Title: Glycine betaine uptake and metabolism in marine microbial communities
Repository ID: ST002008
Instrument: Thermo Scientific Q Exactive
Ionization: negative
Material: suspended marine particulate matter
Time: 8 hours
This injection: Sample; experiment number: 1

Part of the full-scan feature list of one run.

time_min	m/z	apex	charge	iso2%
16.54	133.9841	1.2e5	-	-
16.56	120.0556	6.3e5	-	-
16.56	157.0512	5.2e5	-	-
16.56	189.0777	3.8e5	-	-
16.56	198.0781	2.7e5	-	-
16.56	172.0622	2.5e5	-	-
16.56	144.0558	2.4e5	-	-
16.56	146.0715	2.0e5	-	-
16.56	173.0824	1.9e5	-	-
16.56	160.0508	1.8e5	-	-
16.56	89.0133	1.6e5	-	-
16.56	213.0889	1.3e5	-	-
16.56	206.9523	9.1e4	-	-
16.57	171.0668	6.6e5	-	-
16.57	105.0446	6.0e5	-	-
16.57	133.0510	4.8e5	-	-
16.57	118.0400	4.5e5	-	-
16.57	107.0433	4.3e5	-	-
16.57	61.0035	4.2e5	-	-
16.57	61.0269	3.1e5	-	-
16.57	248.9223	2.3e5	-	-
16.57	173.0462	2.1e5	-	-
16.57	96.0080	1.6e5	-	-
16.57	190.0729	1.5e5	-	-
16.57	249.9703	1.3e5	-	-
16.57	268.9188	1.2e5	-	-
16.57	96.0556	9.4e4	-	-
16.59	98.9657	1.6e5	-	-
16.61	114.9352	1.7e5	-	-
16.61	256.9467	1.6e5	-	-
16.61	165.0186	1.5e5	-	-
16.61	257.9214	1.5e5	-	-
16.62	132.9833	4.7e5	-	-
16.62	184.0622	1.9e5	-	-
16.62	183.0669	1.3e5	-	-
16.62	203.0933	1.1e5	-	-
16.64	205.1593	1.9e5	-	-
16.65	216.0888	1.7e5	-	-
16.65	138.0187	1.5e5	-	-
16.65	100.0393	1.3e5	-	-
16.65	249.4228	1.1e5	-	-
16.67	140.9647	4.6e5	-	-
16.67	188.9539	1.5e5	-	-
16.67	171.1384	1.3e5	-	-
16.67	129.0911	1.3e5	-	-
16.69	210.0591	1.3e5	-	-
16.69	100.0029	1.2e5	-	-
16.69	339.9051	1.2e5	-	-
16.69	105.9348	1.2e5	-	-
16.69	89.0232	1.0e5	-	-
16.70	61.0273	2.6e5	-	-
16.72	227.9274	2.0e5	-	-
16.73	105.0447	5.0e5	-	-
16.73	82.0398	4.3e5	-	-
16.73	111.0553	3.2e5	-	-
16.73	99.0188	3.1e5	-	-
16.73	164.0458	2.4e5	-	-
16.73	190.0729	1.8e5	-	-
16.73	116.0243	1.8e5	-	-
16.75	122.0349	7.0e5	-	-
16.75	131.0353	6.9e5	-	-
16.75	148.0507	6.6e5	-	-
16.75	163.0617	6.5e5	-	-
16.75	92.0242	6.3e5	-	-
16.75	134.0350	6.1e5	-	-
16.75	82.0286	5.9e5	-	-
16.75	66.0085	5.7e5	-	-
16.75	150.0664	4.7e5	-	-
16.75	95.0240	4.1e5	-	-
16.75	175.0619	4.0e5	-	-
16.75	124.0506	3.7e5	-	-
16.75	108.0192	3.6e5	-	-
16.75	149.0459	3.5e5	-	-
16.75	107.0240	3.4e5	-	-
16.75	61.0359	2.8e5	-	-
16.75	177.0775	2.5e5	-	-
16.75	138.0663	2.5e5	-	-
16.75	202.0732	2.3e5	-	-
16.75	161.0460	2.3e5	-	-
16.75	96.0080	2.1e5	-	-
16.75	152.0457	1.9e5	-	-
16.75	111.0189	1.7e5	-	-
16.75	166.0614	1.5e5	-	-
16.75	94.0286	1.2e5	-	-
16.78	60.8696	5.5e5	-	-
16.78	322.9189	1.7e5	-	-
16.78	228.0698	1.2e5	-	-
16.80	134.9809	1.6e5	-	-
16.80	280.9057	1.5e5	-	-
16.83	117.0183	1.7e5	-	-
16.84	339.9044	1.4e5	-	-
16.86	133.0397	1.5e5	-	-
16.86	129.0546	1.2e5	-	-
16.87	116.0244	1.5e5	-	-
16.89	143.1068	2.7e5	-	-
16.89	227.9244	2.5e5	-	-
16.89	216.0887	1.7e5	-	-
16.89	60.9754	1.7e5	-	-
16.91	61.0026	3.3e5	-	-
16.91	146.0715	1.1e5	-	-
16.92	188.9537	1.3e5	-	-
16.94	61.0272	3.3e5	-	-
16.94	102.0549	1.0e5	-	-
16.97	227.9277	2.0e5	-	-
16.97	61.0072	2.0e5	-	-
16.97	111.0188	1.8e5	-	-
16.97	214.9334	1.1e5	-	-
16.99	105.9347	1.7e5	-	-
16.99	133.9841	1.7e5	-	-
16.99	249.9703	1.5e5	-	-
16.99	162.9592	1.3e5	-	-
16.99	113.0345	1.3e5	-	-
17.00	61.0043	2.8e5	-	-
17.00	114.9349	1.3e5	-	-
17.00	272.9244	1.1e5	-	-
17.02	60.9782	2.8e5	-	-
17.02	304.9206	2.5e5	-	-
17.02	80.0105	1.6e5	-	-
17.02	171.1384	1.1e5	-	-
17.03	100.0392	1.5e5	-	-
17.05	322.9188	1.4e5	-	-
17.06	101.0345	1.2e5	-	-
17.10	110.0348	5.7e5	-	-
17.10	107.0240	5.5e5	-	-
17.10	130.0400	4.9e5	-	-
17.10	97.0396	3.9e5	-	-
17.10	90.0086	2.9e5	-	-
17.10	116.0243	2.8e5	-	-
17.10	67.0290	2.8e5	-	-
17.10	177.0775	2.6e5	-	-
17.10	111.0189	2.2e5	-	-
17.10	173.0462	2.0e5	-	-
17.10	164.0457	2.0e5	-	-
17.10	146.0715	1.5e5	-	-
17.10	96.0556	1.5e5	-	-
17.10	133.9842	1.2e5	-	-
17.10	191.0933	1.0e5	-	-
17.11	190.9744	2.2e5	-	-
17.11	199.1697	1.2e5	-	-
17.13	61.0170	4.0e5	-	-
17.14	93.0082	2.3e5	-	-
17.14	80.0105	1.7e5	-	-
17.14	134.9809	1.6e5	-	-
17.14	137.9396	1.2e5	-	-
17.17	146.0350	2.4e5	-	-
17.17	216.0889	1.8e5	-	-
17.17	89.0133	1.7e5	-	-
17.17	141.0005	1.2e5	-	-
17.19	190.0729	1.6e5	-	-
17.19	304.9206	1.6e5	-	-
17.19	184.9373	1.0e5	-	-
17.21	100.0392	1.4e5	-	-
17.22	272.9244	1.1e5	-	-
17.24	105.9348	1.2e5	-	-
17.24	198.9556	1.1e5	-	-
17.25	61.0269	3.8e5	-	-
17.25	119.0240	1.5e5	-	-
17.28	88.0392	1.2e5	-	-
17.30	171.1383	1.7e5	-	-
17.33	60.8696	6.2e5	-	-
17.33	137.9395	1.2e5	-	-
17.35	206.9520	1.4e5	-	-
17.36	165.0187	1.7e5	-	-
17.36	117.0183	1.7e5	-	-
17.36	210.0591	1.6e5	-	-
17.36	232.9241	1.4e5	-	-
17.36	138.0187	1.3e5	-	-
17.39	216.0888	2.2e5	-	-
17.39	96.0080	1.6e5	-	-
17.44	61.0365	2.9e5	-	-
17.44	161.0461	2.7e5	-	-
17.44	96.0556	1.6e5	-	-
17.44	185.0825	1.5e5	-	-
17.44	152.0457	1.2e5	-	-
17.47	100.0393	1.5e5	-	-
17.47	123.9010	1.4e5	-	-
17.47	80.0106	1.3e5	-	-
17.52	84.0191	1.3e5	-	-
17.52	174.9737	1.1e5	-	-
17.54	105.0446	6.9e5	-	-
17.54	159.0668	6.4e5	-	-
17.54	157.0511	6.2e5	-	-
17.54	133.0508	5.7e5	-	-
17.54	95.0239	4.9e5	-	-
17.54	175.0618	4.9e5	-	-
17.54	147.0667	4.3e5	-	-
17.54	189.0776	4.0e5	-	-
17.54	93.0082	3.9e5	-	-
17.54	108.0192	3.7e5	-	-
17.54	173.0461	3.6e5	-	-
17.54	202.0730	3.5e5	-	-
17.54	186.0780	3.5e5	-	-
17.54	160.0508	3.3e5	-	-
17.54	187.0619	3.3e5	-	-
17.54	144.0557	3.2e5	-	-
17.54	177.0775	3.1e5	-	-
17.54	121.0396	3.0e5	-	-
17.54	125.0346	2.8e5	-	-
17.54	172.0621	2.7e5	-	-
17.54	146.0350	2.6e5	-	-
17.54	173.0825	2.6e5	-	-
17.54	146.0714	2.5e5	-	-
17.54	111.0189	2.4e5	-	-
17.54	113.0345	2.1e5	-	-
17.54	139.0502	2.1e5	-	-
17.54	92.0494	1.6e5	-	-
17.54	183.0670	1.6e5	-	-
17.54	166.0614	1.6e5	-	-
17.54	165.0775	1.5e5	-	-
17.54	150.0299	1.5e5	-	-
17.55	60.9823	6.9e5	-	-
17.55	60.9784	2.6e5	-	-
17.55	280.9056	1.9e5	-	-
17.57	82.0286	6.3e5	-	-
17.57	66.0085	6.0e5	-	-
17.57	107.0240	5.2e5	-	-
17.57	110.0348	4.1e5	-	-
17.57	61.0047	3.9e5	-	-
17.57	65.9972	3.5e5	-	-
17.57	138.0662	3.4e5	-	-
17.57	198.0780	2.7e5	-	-
17.57	190.0730	2.2e5	-	-
17.57	133.0591	2.0e5	-	-
17.57	256.9110	1.9e5	-	-
17.57	201.0777	1.6e5	-	-
17.57	88.0028	1.6e5	-	-
17.57	134.0714	1.5e5	-	-
17.57	249.9702	1.3e5	-	-
17.57	140.0456	1.3e5	-	-
17.58	171.1382	1.6e5	-	-
17.60	60.9667	5.7e5	-	-
17.60	87.0188	1.6e5	-	-
17.60	166.0534	9.1e4	-	-
17.62	60.8695	6.7e5	-	-
17.62	61.0169	5.4e5	-	-
17.62	173.9770	8.1e4	-	-
17.63	61.0359	3.0e5	-	-
17.63	135.9441	2.7e5	-	-
17.66	222.9146	1.4e5	-	-
17.68	129.0910	1.8e5	-	-
17.68	101.0344	1.3e5	-	-
17.69	165.0186	1.1e5	-	-
17.71	322.9188	1.6e5	-	-
17.73	60.8695	6.7e5	-	-
17.73	256.9466	1.8e5	-	-
17.73	105.9348	1.3e5	-	-
17.74	72.0079	1.6e5	-	-
17.76	98.9657	1.4e5	-	-
17.77	146.0716	2.4e5	-	-
17.79	134.0350	5.1e5	-	-
17.79	118.0400	3.7e5	-	-
17.79	111.0553	3.4e5	-	-
17.79	61.0045	2.9e5	-	-
17.79	213.0731	1.5e5	-	-
17.79	161.0460	1.5e5	-	-
17.79	138.0187	1.4e5	-	-
17.79	266.9094	1.3e5	-	-
17.79	339.9046	1.2e5	-	-
17.81	248.9223	2.6e5	-	-
17.82	61.0273	2.6e5	-	-
17.82	304.9205	1.6e5	-	-
17.84	133.9841	2.0e5	-	-
17.84	63.9994	1.9e5	-	-
17.84	128.0342	1.2e5	-	-
17.85	164.0458	1.8e5	-	-
17.85	129.0911	1.3e5	-	-
17.87	131.0353	5.4e5	-	-
17.87	162.0665	3.8e5	-	-
17.87	227.9263	2.1e5	-	-
17.87	114.0185	1.9e5	-	-
17.87	119.0240	1.8e5	-	-
17.87	80.0105	1.8e5	-	-
17.87	88.0028	1.7e5	-	-
17.87	216.0888	1.5e5	-	-
17.87	133.0397	1.4e5	-	-
17.88	60.9565	3.5e5	-	-
17.88	190.0729	1.7e5	-	-
17.88	67.0290	1.5e5	-	-
17.88	96.0080	1.4e5	-	-
17.88	69.0082	1.3e5	-	-
17.88	129.0546	1.1e5	-	-
17.90	61.0168	4.7e5	-	-
17.90	174.9736	8.9e4	-	-
17.92	175.0619	4.3e5	-	-
17.92	215.0739	2.1e5	-	-
17.92	166.0615	1.6e5	-	-
17.92	146.0350	1.4e5	-	-
17.92	113.0345	1.2e5	-	-
17.92	100.0393	1.2e5	-	-
17.92	94.0286	1.2e5	-	-
17.92	166.0535	1.1e5	-	-
17.93	122.0349	6.5e5	-	-
17.93	61.0269	3.2e5	-	-
17.93	65.9972	2.3e5	-	-
17.93	205.1593	1.5e5	-	-
17.95	148.9610	2.8e5	-	-
17.95	228.9322	1.1e5	-	-
17.96	112.9981	1.3e5	-	-
17.96	265.9104	1.3e5	-	-
17.98	114.9351	1.6e5	-	-
17.99	61.0368	1.6e5	-	-
17.99	206.9521	1.5e5	-	-
18.01	180.9574	5.5e5	-	-
18.01	105.9348	1.2e5	-	-
18.03	60.9737	1.5e5	-	-
18.04	136.0506	7.0e5	-	-
18.04	134.0350	7.0e5	-	-
18.04	171.0669	6.8e5	-	-
18.04	118.0399	6.3e5	-	-
18.04	133.0509	5.4e5	-	-
18.04	150.0664	5.0e5	-	-
18.04	149.0459	3.5e5	-	-
18.04	216.0888	3.4e5	-	-
18.04	97.0396	3.1e5	-	-
18.04	172.0621	3.0e5	-	-
18.04	198.0780	2.8e5	-	-
18.04	144.0558	2.8e5	-	-
18.04	93.0082	2.6e5	-	-
18.04	202.0731	2.5e5	-	-
18.04	173.0461	2.3e5	-	-
18.04	173.0825	2.0e5	-	-
18.04	184.0621	1.9e5	-	-
18.06	198.9555	1.5e5	-	-
18.06	98.9656	1.1e5	-	-
18.06	165.0185	1.1e5	-	-
18.07	272.9244	1.3e5	-	-
18.09	256.9111	2.2e5	-	-
18.12	310.9038	1.5e5	-	-
18.12	213.0730	1.3e5	-	-
18.12	249.9701	1.1e5	-	-
18.15	96.0080	1.1e5	-	-
18.17	116.0244	2.0e5	-	-
18.20	61.0173	5.2e5	-	-
18.20	60.9786	2.6e5	-	-
18.20	60.9572	2.2e5	-	-
18.22	138.0662	2.5e5	-	-
18.22	187.0619	1.9e5	-	-
18.23	133.9841	1.3e5	-	-
18.23	222.9146	1.3e5	-	-
18.25	160.0508	2.4e5	-	-
18.25	61.0368	2.0e5	-	-
18.25	171.1383	1.5e5	-	-
18.29	227.9225	2.3e5	-	-
18.29	190.9743	1.7e5	-	-
18.29	101.0233	1.6e5	-	-
18.33	87.0188	1.9e5	-	-
18.33	92.0494	1.6e5	-	-
18.34	249.9211	1.9e5	-	-
18.34	265.9103	1.8e5	-	-
18.34	117.0183	1.6e5	-	-
18.34	105.9348	1.3e5	-	-
18.34	322.9184	1.3e5	-	-
18.36	174.9735	8.5e4	-	-
18.37	100.0030	1.2e5	-	-
18.40	96.0556	1.6e5	-	-
18.40	161.0825	1.2e5	-	-
18.42	123.9011	1.2e5	-	-
18.44	60.9667	6.9e5	-	-
18.45	186.0780	5.4e5	-	-
18.45	147.0667	5.2e5	-	-
18.45	189.0776	5.2e5	-	-
18.45	162.0665	4.6e5	-	-
18.45	93.0082	4.5e5	-	-
18.45	198.0781	4.0e5	-	-
18.45	119.0241	3.6e5	-	-
18.45	202.0731	3.6e5	-	-
18.45	173.0826	3.5e5	-	-
18.45	184.0623	3.3e5	-	-
18.45	146.0714	2.7e5	-	-
18.45	144.0558	2.3e5	-	-
18.45	146.0351	2.3e5	-	-
18.45	94.0035	2.2e5	-	-
18.45	228.0889	2.1e5	-	-
18.45	248.9222	2.0e5	-	-
18.45	179.0567	1.8e5	-	-
18.45	133.0592	1.6e5	-	-
18.45	178.0617	1.5e5	-	-
18.45	174.0667	1.5e5	-	-
18.48	257.9214	2.3e5	-	-
18.48	240.9462	1.2e5	-	-
18.50	67.0290	1.5e5	-	-
18.50	72.0079	1.4e5	-	-
18.50	108.0556	1.2e5	-	-
18.52	205.1593	1.7e5	-	-
18.52	249.9702	1.0e5	-	-
18.53	102.0549	9.1e4	-	-
18.55	256.9467	1.9e5	-	-
18.55	135.0554	1.9e5	-	-
18.55	150.0301	1.8e5	-	-
18.55	123.9010	1.2e5	-	-
18.56	256.9109	1.4e5	-	-
18.56	72.9919	1.0e5	-	-
18.58	133.9842	1.0e5	-	-
18.61	227.9167	1.4e5	-	-
18.64	205.1594	1.8e5	-	-
18.66	61.0270	3.1e5	-	-
18.66	214.0805	2.1e5	-	-
18.66	236.9150	1.3e5	-	-
18.67	272.9244	1.3e5	-	-
18.69	191.0569	1.6e5	-	-
